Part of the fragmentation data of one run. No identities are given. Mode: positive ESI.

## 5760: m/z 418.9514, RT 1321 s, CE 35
186.1320 / 9999
348.1998 / 9496
252.8646 / 8578
106.1101 / 8525
227.0253 / 8271
327.9802 / 8178
375.6942 / 8031
214.2334 / 7782
52.0654 / 7758
261.8884 / 7577

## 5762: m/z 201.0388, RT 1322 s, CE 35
178.0231 / 9999
155.0070 / 6811
160.0124 / 6357
136.9966 / 5849
154.9983 / 4069
154.9695 / 3769
178.0142 / 3752
178.0048 / 1964
136.9591 / 1782
153.0094 / 1459
134.9991 / 1404
176.0255 / 1330
201.0392 / 1155
173.0090 / 988
158.0152 / 893
172.9805 / 892
195.9880 / 807
183.0283 / 628
151.9778 / 568
172.9965 / 564
152.9742 / 497
134.9633 / 460
118.9862 / 454
167.8586 / 421
134.0153 / 411

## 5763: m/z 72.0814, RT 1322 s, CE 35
72.0815 / 9999
55.0551 / 1391
57.0581 / 483

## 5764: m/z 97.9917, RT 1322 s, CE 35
56.9656 / 9999

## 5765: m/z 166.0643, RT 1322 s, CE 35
143.0302 / 9999
100.0248 / 8451
102.0224 / 4853
120.0327 / 3781
118.0352 / 3679
120.0144 / 2871
161.0408 / 2575
82.0144 / 2369
143.0483 / 1341
102.0040 / 1007
161.0588 / 976
138.0431 / 871
84.0120 / 838
138.0249 / 634
125.0198 / 629
125.0380 / 443

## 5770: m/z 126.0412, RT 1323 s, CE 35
102.0223 / 9999
121.0152 / 7810
103.0256 / 7465
101.0254 / 7146
121.0360 / 6750
120.0327 / 5902
119.0356 / 4331
103.0194 / 1400
101.0219 / 1351
100.0247 / 1264
103.0049 / 1044
85.0514 / 1042
120.0144 / 931
84.0119 / 746
104.9999 / 721
54.9357 / 717

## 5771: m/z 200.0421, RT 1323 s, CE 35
177.0263 / 9999
154.0102 / 6381
135.9998 / 6235
159.0157 / 5869
194.9875 / 2472
150.9765 / 2292
132.9658 / 1617
153.0095 / 1365
135.9919 / 1315
134.0124 / 1219
200.0427 / 1095
176.0254 / 1090
152.9740 / 1030
168.9870 / 862
176.9802 / 860
134.9990 / 845
176.9887 / 713
159.0618 / 624
117.9814 / 563
117.9898 / 533
99.9708 / 505
176.9521 / 493
87.1216 / 402

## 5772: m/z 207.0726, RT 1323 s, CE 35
143.0302 / 9999
100.0249 / 3037
161.0408 / 2954
118.0354 / 2785
120.0144 / 1592
166.0463 / 1528
198.9711 / 1089
62.9005 / 994
65.9407 / 883
65.8936 / 861

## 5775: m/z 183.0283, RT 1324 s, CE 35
155.0068 / 9999
136.9964 / 8217
178.0228 / 4895
160.0123 / 3171
118.9861 / 447
154.0101 / 428

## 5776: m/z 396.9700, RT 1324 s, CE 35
214.9091 / 9999
192.9894 / 7900
214.8960 / 6977
234.0159 / 4763
211.0000 / 4516
216.0054 / 4084
301.9990 / 2641
370.8983 / 1896
273.2237 / 1893
239.0208 / 1792
99.1289 / 1406
192.2336 / 1367
368.1865 / 1334
218.7778 / 1321
349.1703 / 1311
129.9725 / 1299
235.1786 / 1256
62.9343 / 1238
103.0309 / 1200

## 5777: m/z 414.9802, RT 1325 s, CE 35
251.9809 / 9999
119.0859 / 7699
344.8838 / 3562
211.0007 / 3525
380.9478 / 2881
250.9797 / 2756
350.2305 / 2442
172.1660 / 2278

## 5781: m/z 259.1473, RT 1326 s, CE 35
216.8950 / 9999
212.9762 / 9501
235.9920 / 8276
212.9888 / 5561
236.0050 / 4404
209.9677 / 3703
212.9616 / 3100
216.8827 / 2939
192.0034 / 2737
194.9776 / 1997
230.9331 / 1660
217.1585 / 1606
89.0109 / 1286

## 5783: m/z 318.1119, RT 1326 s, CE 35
313.1064 / 9999
295.0959 / 8036
290.0905 / 7153
248.0436 / 4956
254.0331 / 2856
272.0797 / 1831
288.0752 / 1795
270.0645 / 1743
272.0439 / 1661
230.0329 / 1429
318.1123 / 1199
268.0489 / 1001
219.0170 / 984
286.0598 / 680
201.0067 / 658
128.0557 / 501
219.0418 / 481

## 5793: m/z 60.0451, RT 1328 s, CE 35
60.0452 / 9999
60.0645 / 2536

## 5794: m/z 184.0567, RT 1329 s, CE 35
156.0077 / 9999
137.9973 / 8627
161.0407 / 7738
179.0238 / 5414
117.0512 / 4885
155.0068 / 4318
136.9965 / 3989
118.0351 / 3979
135.0615 / 3850
161.0134 / 3252
179.0513 / 3115
136.0455 / 3076
143.0302 / 2680
161.0588 / 2066
143.0485 / 1784
100.0248 / 1291
178.0231 / 1186
138.0430 / 826
119.9873 / 818
184.0569 / 671
154.0101 / 663
120.0327 / 638
160.0122 / 635
179.0696 / 592
140.0665 / 453
135.9997 / 444

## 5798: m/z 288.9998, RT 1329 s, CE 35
67.9641 / 9999
272.8956 / 9813
184.9011 / 9130
136.1790 / 8847
139.0410 / 8783
188.8754 / 8764
283.3396 / 8671
116.0061 / 8432
79.0107 / 7480

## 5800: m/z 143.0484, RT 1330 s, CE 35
120.0238 / 9999
120.0326 / 2881
136.0454 / 2766
102.0223 / 2488
137.9977 / 2103
97.0080 / 1814
118.0351 / 1789
138.0342 / 1747
60.9585 / 1119
100.0249 / 948
79.9364 / 865
67.0881 / 801

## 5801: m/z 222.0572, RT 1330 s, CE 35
176.0254 / 9999
199.0414 / 2688
194.0361 / 832
158.0148 / 672
218.8203 / 510
198.9713 / 465

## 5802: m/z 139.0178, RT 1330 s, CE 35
56.9656 / 9999
116.0023 / 2456
97.9919 / 2215
134.0128 / 1980
104.9255 / 830
70.9384 / 704
72.0841 / 646

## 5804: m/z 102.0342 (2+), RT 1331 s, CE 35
60.9584 / 9999
79.0185 / 6463
97.0081 / 5938
56.9656 / 4470
88.0237 / 2860
67.5106 / 2524
74.0971 / 2505
74.0608 / 1562
76.5159 / 1382
120.0239 / 1226
58.0659 / 956
90.5263 / 950
70.0132 / 781
120.0327 / 778
78.9687 / 440
99.5315 / 428

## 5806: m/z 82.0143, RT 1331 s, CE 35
71.0298 / 9999
80.0350 / 2754
82.0143 / 569
77.0089 / 499

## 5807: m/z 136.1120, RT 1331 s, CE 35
136.1121 / 9999
121.0888 / 149

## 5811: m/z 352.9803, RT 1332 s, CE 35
192.9892 / 9999
216.0052 / 7499
211.0001 / 7118
234.0159 / 4956
239.0211 / 3003
326.8849 / 1317
232.9851 / 1260
81.0699 / 1152
225.8605 / 1083
212.8961 / 1053
199.9202 / 1033
220.8757 / 1004
232.1079 / 981
235.1258 / 911
61.0706 / 902

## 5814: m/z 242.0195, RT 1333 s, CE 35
213.9985 / 9999
195.9877 / 8178
219.0039 / 4436
237.0148 / 4035
218.9665 / 3410
194.9868 / 1883
212.9976 / 1804
151.9772 / 1069
133.9665 / 764
242.0190 / 590
236.0141 / 566
150.9764 / 491
174.9552 / 468
174.9926 / 450
193.9897 / 422

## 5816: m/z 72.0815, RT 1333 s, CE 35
72.0814 / 9999
55.0550 / 1421
57.0581 / 479

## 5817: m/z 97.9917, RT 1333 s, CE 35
56.9656 / 9999

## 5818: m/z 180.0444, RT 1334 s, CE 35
134.0125 / 9999
116.0022 / 6127
97.9918 / 3308
56.9656 / 3122
152.0229 / 2345
134.9989 / 1269
153.0094 / 1234
157.0285 / 965
176.0256 / 610
174.9916 / 512

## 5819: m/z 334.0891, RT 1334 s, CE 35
288.0572 / 9999
306.0677 / 8754
311.0732 / 1522
304.0531 / 1091
286.0416 / 1059
329.0844 / 945
246.0106 / 614
78.0625 / 547
127.9702 / 521
207.9393 / 518
258.7399 / 509
168.7901 / 508
96.0236 / 491
282.9312 / 472
55.9362 / 457
88.0501 / 442

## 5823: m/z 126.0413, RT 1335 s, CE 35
102.0223 / 9999
103.0256 / 8944
120.0327 / 7627
121.0361 / 7590
121.0151 / 7226
101.0254 / 6491
119.0358 / 3331
103.0192 / 1803
121.0305 / 1628
85.0516 / 1396
120.0143 / 1098
100.0246 / 922
126.0413 / 883
84.9603 / 778

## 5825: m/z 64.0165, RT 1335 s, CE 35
62.3291 / 9999
60.2659 / 9906
59.3869 / 8861
52.4066 / 8637

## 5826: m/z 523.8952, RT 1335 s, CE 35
272.9618 / 9999
227.0178 / 3713
75.9885 / 2534
264.1631 / 2522
233.9347 / 2391
454.9601 / 2333
57.9680 / 2253
141.1329 / 2096

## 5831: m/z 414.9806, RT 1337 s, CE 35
119.0858 / 9999
251.9807 / 8554
216.0055 / 4296
274.9965 / 3127
401.7926 / 3003
211.0008 / 2949
216.2721 / 2822
235.2922 / 2812
234.0165 / 2807
203.1253 / 2663
122.1631 / 2403

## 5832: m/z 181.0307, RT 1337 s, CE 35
134.9989 / 9999
153.0093 / 9325
176.0253 / 5239
158.0148 / 3484
116.9885 / 927

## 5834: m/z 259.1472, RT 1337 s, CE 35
212.9763 / 9999
235.9922 / 8051
212.9887 / 5888
220.9677 / 5131
236.0045 / 3867
209.9678 / 3457
253.9687 / 2402
212.9611 / 2143
192.0032 / 1675
218.0039 / 1636
230.9337 / 1471
231.1737 / 1449
192.0531 / 1393
151.0340 / 1255
186.9827 / 1244
194.9500 / 1240
199.0146 / 1203
100.0714 / 1199
144.0266 / 1191
90.9216 / 1183
151.1856 / 1151

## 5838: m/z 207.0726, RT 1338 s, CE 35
143.0302 / 9999
100.0248 / 3181
161.0408 / 2201
118.0350 / 1894
184.0576 / 947
58.0538 / 820
81.8966 / 818
55.9999 / 804
93.1190 / 755

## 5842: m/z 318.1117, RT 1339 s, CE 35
313.1064 / 9999
290.0905 / 7660
295.0959 / 7138
248.0438 / 4455
254.0331 / 2103
270.0642 / 1639
288.0748 / 1557
272.0436 / 1551
272.0798 / 1473
230.0330 / 1424
318.1120 / 1210
217.2273 / 1141
219.0169 / 922
268.0489 / 819
286.0591 / 530
201.0065 / 491
128.0560 / 451

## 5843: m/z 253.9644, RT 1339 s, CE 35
230.9486 / 9999
212.9383 / 8183
214.1971 / 6591
248.9468 / 5873
253.9643 / 1322
55.9878 / 434
213.1597 / 418

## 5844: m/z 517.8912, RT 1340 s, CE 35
395.3717 / 9999
266.9590 / 9921
460.4459 / 8236
227.0393 / 8129
101.0060 / 7655
444.1728 / 7392
193.0316 / 7260
204.8130 / 7182
246.0545 / 6987
64.9040 / 6928
54.0416 / 6884
106.0492 / 6220

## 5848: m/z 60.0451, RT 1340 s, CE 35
60.0451 / 9999
60.0644 / 2120

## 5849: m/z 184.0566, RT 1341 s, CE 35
156.0079 / 9999
137.9974 / 8857
161.0408 / 7094
179.0238 / 5434
117.0512 / 5327
135.0616 / 4804
155.0070 / 4462
118.0352 / 3652
161.0135 / 3481
136.0456 / 3330
136.9965 / 3134
179.0512 / 3032
143.0303 / 2578
161.0590 / 2106
143.0486 / 1606
178.0229 / 1435
138.0430 / 888
120.0326 / 884
154.0103 / 790
100.0248 / 772
160.0127 / 764
179.0693 / 648
184.0569 / 554
136.0001 / 497
120.0146 / 470

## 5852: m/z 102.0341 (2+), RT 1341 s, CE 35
60.9584 / 9999
79.0185 / 6063
97.0081 / 5249
56.9656 / 4518
88.0237 / 3309
74.0972 / 2550
67.5106 / 2450
76.5158 / 1499
120.0239 / 1488
74.0607 / 1243
58.0659 / 1236
70.0133 / 737
99.5316 / 618
78.9978 / 563
120.0327 / 541

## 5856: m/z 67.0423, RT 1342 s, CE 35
56.2770 / 9999

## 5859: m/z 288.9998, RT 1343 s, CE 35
218.9655 / 9999
218.9534 / 5576
178.0226 / 5063
192.9898 / 4213
272.7457 / 3659
199.0922 / 3139
132.0715 / 3076
192.7911 / 2817

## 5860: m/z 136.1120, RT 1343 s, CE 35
136.1121 / 9999
121.0887 / 159

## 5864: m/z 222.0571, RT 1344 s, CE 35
176.0254 / 9999
199.0414 / 2541
215.0679 / 1748
194.0362 / 682
158.0146 / 651
175.9922 / 542

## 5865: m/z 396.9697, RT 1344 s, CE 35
218.1908 / 9999
192.9895 / 9106
216.0052 / 7763
210.9998 / 5678
326.8867 / 3847
234.0157 / 3720
239.0219 / 2800
274.9588 / 2297
138.1091 / 2075
188.2047 / 2013
238.8601 / 2009
312.2864 / 1955
320.3041 / 1925
207.1202 / 1888
235.1781 / 1878
73.8849 / 1798

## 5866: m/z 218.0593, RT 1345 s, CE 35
194.9869 / 9999
212.9977 / 6938
150.9762 / 1395
212.9879 / 1238
174.0868 / 987
194.9506 / 943
82.0288 / 940
140.9664 / 874

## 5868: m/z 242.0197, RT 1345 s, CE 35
195.9877 / 9999
213.9985 / 9613
219.0039 / 4641
237.0144 / 4040
218.9662 / 3430
212.9975 / 2309
194.9868 / 2193
150.9766 / 912
151.9774 / 817
210.9653 / 663
236.9675 / 653
133.9665 / 575
211.0003 / 524
212.0007 / 491
242.0201 / 474
232.9181 / 458
105.9789 / 429
161.9971 / 409

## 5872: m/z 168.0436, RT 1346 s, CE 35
145.0278 / 9999
102.0224 / 7953
120.0327 / 6264
163.0383 / 3315
122.0120 / 3137
140.0223 / 1706
168.0437 / 1122
84.0120 / 759
104.0018 / 474
101.0257 / 430

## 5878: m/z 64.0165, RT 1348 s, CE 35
60.6378 / 9999
57.0645 / 9657

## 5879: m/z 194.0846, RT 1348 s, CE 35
194.0846 / 9999
72.0815 / 6171
135.0441 / 4694
123.0112 / 2392
58.0659 / 1274
171.0614 / 835
71.0736 / 630
148.0453 / 439
141.0214 / 421
147.0805 / 346
149.0598 / 271
166.0560 / 264

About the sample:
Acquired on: Q Exactive
Study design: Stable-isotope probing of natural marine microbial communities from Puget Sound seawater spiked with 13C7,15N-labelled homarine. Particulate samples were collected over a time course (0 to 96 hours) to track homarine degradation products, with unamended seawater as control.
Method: HILIC positive mode DDA
Material: standard mix of compounds in water
Run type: standard
Run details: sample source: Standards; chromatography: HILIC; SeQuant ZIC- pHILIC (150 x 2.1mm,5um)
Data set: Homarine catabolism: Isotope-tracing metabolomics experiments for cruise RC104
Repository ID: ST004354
